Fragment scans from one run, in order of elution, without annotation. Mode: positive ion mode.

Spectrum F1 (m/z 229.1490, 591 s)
ProductMz, rel. int.
80.9414, 6
97.0666, 6
129.0957, 6
135.9630, 4
140.0415, 6
142.9865, 4
162.9919, 16
181.0950, 4
181.9704, 9
183.1376, 7
184.8922, 7
185.1375, 6
200.1004, 4
211.1167, 14
211.1428, 4
213.1621, 4
229.1493, 100

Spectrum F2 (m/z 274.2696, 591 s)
ProductMz, rel. int.
83.0493, 7
106.0808, 5
109.0940, 5
132.0956, 5
157.1200, 6
231.1231, 4
241.0368, 5
254.2401, 6
255.2389, 5
274.2682, 100

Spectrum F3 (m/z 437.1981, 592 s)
ProductMz, rel. int.
82.9359, 6
122.0858, 4
136.0392, 4
136.0674, 32
151.0586, 4
158.9555, 4
164.0267, 4
176.0449, 5
179.1086, 5
180.0390, 7
183.1442, 4
203.0968, 100
204.0908, 14
205.0616, 4
207.1090, 15
235.1005, 17
309.9807, 7
346.0083, 5
364.1732, 5
377.2609, 7
419.1539, 4
435.2535, 5

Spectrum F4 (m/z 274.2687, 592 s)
ProductMz, rel. int.
80.9407, 5
88.0667, 23
91.0488, 12
121.0565, 10
188.0208, 9
203.0588, 7
214.0766, 9
231.0962, 11
236.0633, 10
256.2591, 9
274.2685, 100

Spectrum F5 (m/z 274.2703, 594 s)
ProductMz, rel. int.
80.9378, 10
88.0694, 13
89.0709, 5
103.0816, 4
254.2509, 4
255.2455, 3
256.2755, 5
274.2714, 100

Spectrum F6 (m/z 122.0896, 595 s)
ProductMz, rel. int.
77.0283, 4
105.0620, 100
106.0658, 5
122.0900, 30

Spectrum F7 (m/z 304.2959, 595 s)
ProductMz, rel. int.
80.9400, 6
90.9724, 16
91.0441, 31
92.0490, 6
145.0576, 6
183.0564, 8
207.0737, 6
212.2301, 6
235.0982, 8
259.1853, 7
302.3047, 24
302.7447, 4
304.2943, 100

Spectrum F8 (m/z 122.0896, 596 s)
ProductMz, rel. int.
79.0444, 4
105.0624, 100
122.0902, 27

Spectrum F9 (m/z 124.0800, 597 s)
ProductMz, rel. int.
80.0403, 1
83.0512, 6
106.0234, 2
106.0627, 5
107.0551, 1
107.0722, 1
124.0804, 100

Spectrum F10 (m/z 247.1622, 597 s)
ProductMz, rel. int.
106.0797, 10
121.0899, 5
124.0798, 100
125.0848, 9
147.1088, 10
147.9786, 8
148.0826, 14
150.0843, 7
165.1093, 8
178.0057, 7
189.1052, 4
213.0850, 8

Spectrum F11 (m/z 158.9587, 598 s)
ProductMz, rel. int.
90.9678, 100
121.0835, 8
135.9822, 7

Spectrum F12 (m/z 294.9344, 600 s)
ProductMz, rel. int.
83.0809, 9
90.9686, 100
109.0949, 11
111.1092, 12
125.1305, 10
158.9599, 78
186.2207, 14
198.2294, 7
200.9014, 7
213.1098, 7
217.0989, 7
226.9441, 21
237.2444, 8
254.2819, 7
271.0514, 7

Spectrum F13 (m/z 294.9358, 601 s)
ProductMz, rel. int.
84.0329, 4
86.0878, 7
90.9685, 100
91.0415, 4
97.0955, 4
108.9773, 4
110.0652, 4
137.1244, 4
139.1424, 7
158.9579, 63
159.9583, 4
184.1924, 4
192.0798, 5
199.9655, 5
210.1867, 5
217.1952, 4
226.9405, 5
227.9495, 10
235.1083, 5
252.2672, 4
280.1009, 4

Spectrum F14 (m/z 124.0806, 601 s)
ProductMz, rel. int.
83.0479, 4
106.0742, 5
107.0466, 3
124.0809, 100

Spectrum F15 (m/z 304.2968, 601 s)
ProductMz, rel. int.
91.0494, 15
126.0447, 5
129.0905, 4
169.1002, 2
199.1183, 3
211.1172, 3
212.2298, 11
224.1296, 3
259.8593, 3
273.1073, 3
274.8788, 3
298.1206, 4
302.3005, 6
304.2967, 100

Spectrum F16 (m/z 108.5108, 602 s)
ProductMz, rel. int.
77.9902, 9
82.9890, 4
86.0001, 11
86.9966, 74
87.9954, 8
88.0869, 4
88.9900, 3
95.0057, 8
96.0017, 100
97.0014, 27
105.0072, 29
106.0076, 32
107.0041, 11

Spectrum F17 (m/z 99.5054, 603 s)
ProductMz, rel. int.
86.9964, 23
87.9967, 38
88.9956, 4
90.9392, 5
96.0021, 25
97.0024, 100
98.0012, 15

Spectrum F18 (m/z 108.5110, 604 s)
ProductMz, rel. int.
77.9902, 5
85.9992, 9
86.9964, 100
95.0047, 13
96.0022, 87
97.0029, 5
105.0083, 10
106.0094, 5

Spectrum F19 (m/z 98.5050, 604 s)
ProductMz, rel. int.
77.9901, 9
85.9965, 9
86.0863, 4
86.9967, 95
87.0767, 3
87.0929, 4
87.9970, 27
88.9943, 8
90.9429, 12
92.9432, 4
96.0026, 100
97.0022, 92

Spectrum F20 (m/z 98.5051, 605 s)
ProductMz, rel. int.
85.9993, 7
86.9967, 100
87.9976, 14
88.0153, 3
90.9405, 5
95.0041, 6
96.0024, 92
97.0027, 39

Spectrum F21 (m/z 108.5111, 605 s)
ProductMz, rel. int.
77.9897, 7
85.9989, 9
86.9968, 100
95.0032, 9
96.0023, 88
97.0017, 3
98.0064, 3
105.0077, 16

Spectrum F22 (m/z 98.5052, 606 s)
ProductMz, rel. int.
77.9909, 7
85.9994, 6
86.9971, 93
87.9961, 5
90.9385, 4
95.0035, 4
96.0025, 100
97.0029, 16

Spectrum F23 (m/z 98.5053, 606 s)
ProductMz, rel. int.
77.9914, 7
85.9980, 4
86.9966, 92
87.9972, 5
90.9403, 6
96.0025, 100
97.0032, 6

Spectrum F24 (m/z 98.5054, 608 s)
ProductMz, rel. int.
77.9908, 7
85.9981, 7
86.9969, 98
90.9400, 6
95.0038, 4
96.0025, 100
97.0029, 7

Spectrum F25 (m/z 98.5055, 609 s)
ProductMz, rel. int.
77.9911, 9
85.9994, 4
86.9968, 92
90.9401, 4
96.0027, 100
97.0039, 5

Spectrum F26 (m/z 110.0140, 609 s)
ProductMz, rel. int.
77.9916, 8
85.9990, 7
86.9969, 100
95.0051, 5
96.0025, 87
97.0043, 5
99.0061, 8
99.9418, 4
105.0082, 14
106.0091, 3

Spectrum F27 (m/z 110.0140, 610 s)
ProductMz, rel. int.
77.9908, 7
86.0004, 4
86.9971, 100
95.0043, 5
96.0028, 95
97.0018, 4
99.0069, 8
105.0084, 11

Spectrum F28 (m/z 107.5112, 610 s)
ProductMz, rel. int.
85.9991, 91
86.9962, 39
88.9020, 13
88.9260, 18
88.9441, 15
90.9398, 10
93.0160, 17
95.0050, 100
95.1110, 12
95.9863, 11
96.0011, 45
98.9439, 15
100.9373, 9
102.0166, 10
104.0064, 17

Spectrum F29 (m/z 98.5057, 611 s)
ProductMz, rel. int.
77.9914, 8
85.9996, 4
86.9971, 98
90.9413, 6
95.0047, 8
96.0026, 100
97.0025, 6

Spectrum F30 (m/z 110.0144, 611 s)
ProductMz, rel. int.
77.9915, 8
86.0011, 4
86.9970, 100
95.0044, 3
96.0028, 85
99.0074, 8
105.0084, 8
106.0081, 4

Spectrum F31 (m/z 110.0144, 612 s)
ProductMz, rel. int.
77.9906, 7
85.9996, 6
86.9971, 100
95.0053, 5
96.0030, 78
97.0045, 4
99.0075, 7
105.0083, 11

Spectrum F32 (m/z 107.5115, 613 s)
ProductMz, rel. int.
76.9948, 8
80.9544, 7
85.9990, 67
86.9978, 21
88.9049, 10
88.9261, 18
95.0051, 100
96.0035, 37
97.0048, 9
97.9457, 15
98.0069, 9
99.9871, 6
103.0109, 9
103.9339, 4
104.0106, 13
104.1337, 6

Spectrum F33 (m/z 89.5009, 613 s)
ProductMz, rel. int.
77.9908, 8
86.0005, 9
86.9969, 100
88.0000, 7

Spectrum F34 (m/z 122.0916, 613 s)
ProductMz, rel. int.
83.9954, 4
88.0165, 6
90.9415, 12
99.9393, 14
104.0571, 3
105.0638, 100
106.0689, 10
107.9445, 4
108.9483, 8
113.9586, 33
115.9377, 6
117.9495, 3
122.0918, 25

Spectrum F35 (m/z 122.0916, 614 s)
ProductMz, rel. int.
90.9398, 12
99.9419, 19
105.0637, 100
106.0697, 5
108.9544, 4
113.9579, 36
115.0007, 4
115.9388, 5
122.0912, 13

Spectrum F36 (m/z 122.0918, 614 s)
ProductMz, rel. int.
84.9552, 4
90.9384, 7
98.9307, 3
98.9847, 3
99.9426, 27
99.9986, 4
100.9262, 3
103.0470, 3
103.9373, 5
105.0642, 100
106.0738, 4
109.9375, 5
112.9608, 5
113.9580, 46
114.9530, 5
115.9354, 6
115.9595, 3
115.9899, 5
117.9528, 14
122.0926, 14

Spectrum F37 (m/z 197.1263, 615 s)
ProductMz, rel. int.
98.0553, 13
110.0539, 10
119.9434, 10
124.0731, 9
127.9790, 8
131.9455, 19
135.0380, 11
141.9528, 9
142.9584, 14
144.9247, 10
144.9741, 8
145.0444, 9
153.0638, 9
154.0740, 27
159.9650, 8
169.1285, 12
171.9778, 10
172.9723, 31
173.9774, 11
174.9011, 10
190.9846, 14
197.1262, 100

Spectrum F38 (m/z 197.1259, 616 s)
ProductMz, rel. int.
74.9211, 8
79.0477, 8
87.9404, 6
98.0506, 15
100.0730, 9
108.0394, 9
115.9110, 6
118.9365, 9
124.1043, 16
133.9450, 7
133.9648, 7
137.0667, 7
140.9424, 10
144.9174, 10
145.9257, 11
151.9561, 8
154.0697, 24
169.1315, 7
172.9764, 8
173.9744, 12
190.9854, 18
197.1269, 100

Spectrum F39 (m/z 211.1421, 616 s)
ProductMz, rel. int.
84.9527, 5
86.0502, 9
86.0895, 8
87.0937, 5
91.0462, 6
93.0555, 4
98.0548, 5
125.9827, 4
131.9260, 5
136.9485, 6
140.1361, 6
141.9907, 6
150.0267, 4
155.1445, 10
156.9529, 5
167.9502, 5
170.9540, 5
171.1128, 4
183.1457, 6
190.9326, 5
194.1219, 8
211.1419, 100

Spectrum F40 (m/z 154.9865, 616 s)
ProductMz, rel. int.
86.0563, 15
90.9394, 18
99.9380, 6
113.9592, 69
115.9344, 7
119.9461, 10
131.9694, 100
133.9409, 8
135.9654, 5
136.0917, 10
140.9464, 9
140.9660, 5
148.9767, 11
149.9895, 16
154.9844, 6

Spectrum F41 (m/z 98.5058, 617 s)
ProductMz, rel. int.
78.9912, 4
85.9996, 4
86.9972, 100
90.9426, 8
90.9838, 3
96.0021, 57
96.1279, 4
97.0041, 7

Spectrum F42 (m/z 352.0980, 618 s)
ProductMz, rel. int.
104.9436, 11
139.0467, 11
142.0010, 16
142.9383, 15
155.1102, 12
158.9715, 11
227.1704, 12
229.0240, 12
245.0233, 12
245.8330, 14
258.1404, 11
269.8533, 12
270.0482, 12
278.9656, 12
281.0595, 15
285.0870, 20
306.8977, 17
312.1567, 12
315.3876, 13
328.0978, 12
329.0766, 100
346.8426, 16

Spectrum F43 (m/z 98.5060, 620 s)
ProductMz, rel. int.
77.9907, 4
85.9973, 5
86.9970, 100
88.9973, 4
95.0076, 4
96.0041, 97
96.0351, 5
96.1150, 5

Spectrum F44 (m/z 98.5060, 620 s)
ProductMz, rel. int.
79.0153, 4
86.9973, 100
95.0058, 4
96.0028, 94

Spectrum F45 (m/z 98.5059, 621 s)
ProductMz, rel. int.
86.0005, 5
86.9972, 100
90.9418, 18
96.0029, 79
97.0056, 4

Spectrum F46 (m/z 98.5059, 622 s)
ProductMz, rel. int.
77.9916, 18
86.9968, 100
90.9414, 12
96.0030, 88
97.0006, 14

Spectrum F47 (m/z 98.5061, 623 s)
ProductMz, rel. int.
77.9912, 28
85.9982, 8
86.9970, 86
87.0204, 10
88.9461, 5
90.9403, 21
95.0046, 28
96.0016, 100

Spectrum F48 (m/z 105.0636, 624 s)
ProductMz, rel. int.
78.3096, 5
79.0479, 19
103.0477, 14
105.0647, 100

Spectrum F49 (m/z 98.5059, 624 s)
ProductMz, rel. int.
77.9955, 12
86.9720, 12
86.9968, 100
90.9454, 11
95.1049, 5
96.0028, 71
96.1091, 4

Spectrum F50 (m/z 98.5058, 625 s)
ProductMz, rel. int.
86.4985, 15
86.9969, 100
87.4923, 12
90.9405, 21
95.5071, 9
96.0030, 77
98.5073, 17

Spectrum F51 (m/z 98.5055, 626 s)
ProductMz, rel. int.
77.9871, 10
85.9980, 11
86.9323, 5
86.9725, 5
86.9972, 100
87.0922, 5
88.9461, 5
96.0028, 63

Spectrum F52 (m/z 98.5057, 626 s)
ProductMz, rel. int.
86.0096, 8
86.9967, 100
87.0265, 8
90.9419, 11
95.0061, 7
96.0021, 50

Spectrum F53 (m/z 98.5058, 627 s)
ProductMz, rel. int.
77.9980, 5
86.9977, 100
88.0025, 5
90.9392, 3
95.0055, 5
96.0030, 77
97.0002, 5

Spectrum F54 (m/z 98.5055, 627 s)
ProductMz, rel. int.
77.9914, 4
86.9974, 74
92.0706, 6
95.0034, 5
96.0030, 100
97.0034, 4

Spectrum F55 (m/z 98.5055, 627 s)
ProductMz, rel. int.
77.9911, 8
85.9989, 4
86.9974, 100
87.0552, 6
87.0811, 4
90.9397, 7
95.0032, 4
95.9808, 4
96.0022, 80
97.0031, 10

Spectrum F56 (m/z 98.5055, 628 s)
ProductMz, rel. int.
77.9051, 9
85.9975, 17
86.9971, 66
88.0143, 8
89.9431, 3
90.9407, 14
95.0028, 7
96.0033, 100
97.0020, 14

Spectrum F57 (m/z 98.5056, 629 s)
ProductMz, rel. int.
80.9742, 10
85.9999, 28
86.9985, 51
90.9392, 37
96.0024, 100
97.0030, 12

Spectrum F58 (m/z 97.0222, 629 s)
ProductMz, rel. int.
85.9947, 7
86.9969, 100
95.0048, 20
97.0231, 5

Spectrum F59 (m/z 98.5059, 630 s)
ProductMz, rel. int.
86.9967, 89
87.4989, 22
96.0039, 100
97.0030, 14
98.5060, 83

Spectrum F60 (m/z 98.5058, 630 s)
ProductMz, rel. int.
85.9989, 8
86.9978, 100
96.0030, 43

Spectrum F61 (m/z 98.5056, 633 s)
ProductMz, rel. int.
86.9970, 100
89.9566, 6
95.0078, 11
96.0017, 67

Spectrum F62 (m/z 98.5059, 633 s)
ProductMz, rel. int.
77.9921, 22
85.9921, 17
86.1105, 5
86.9969, 100
90.9441, 7
96.0018, 93

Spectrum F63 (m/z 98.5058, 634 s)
ProductMz, rel. int.
86.9967, 60
88.0159, 12
90.9407, 16
96.0029, 100
97.0043, 9

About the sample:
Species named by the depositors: Homo sapiens
Mass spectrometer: maXis
Preparation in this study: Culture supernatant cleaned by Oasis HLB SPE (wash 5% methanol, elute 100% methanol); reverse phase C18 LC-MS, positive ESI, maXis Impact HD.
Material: culture supernatant
Medium: tryptic soy broth
Method: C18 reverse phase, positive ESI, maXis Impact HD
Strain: Staphylococcus epidermidis NIHLM001
Extract: SPE, 100% methanol elution
Setting: aerobic
Study: HMP cultures full set
Accession: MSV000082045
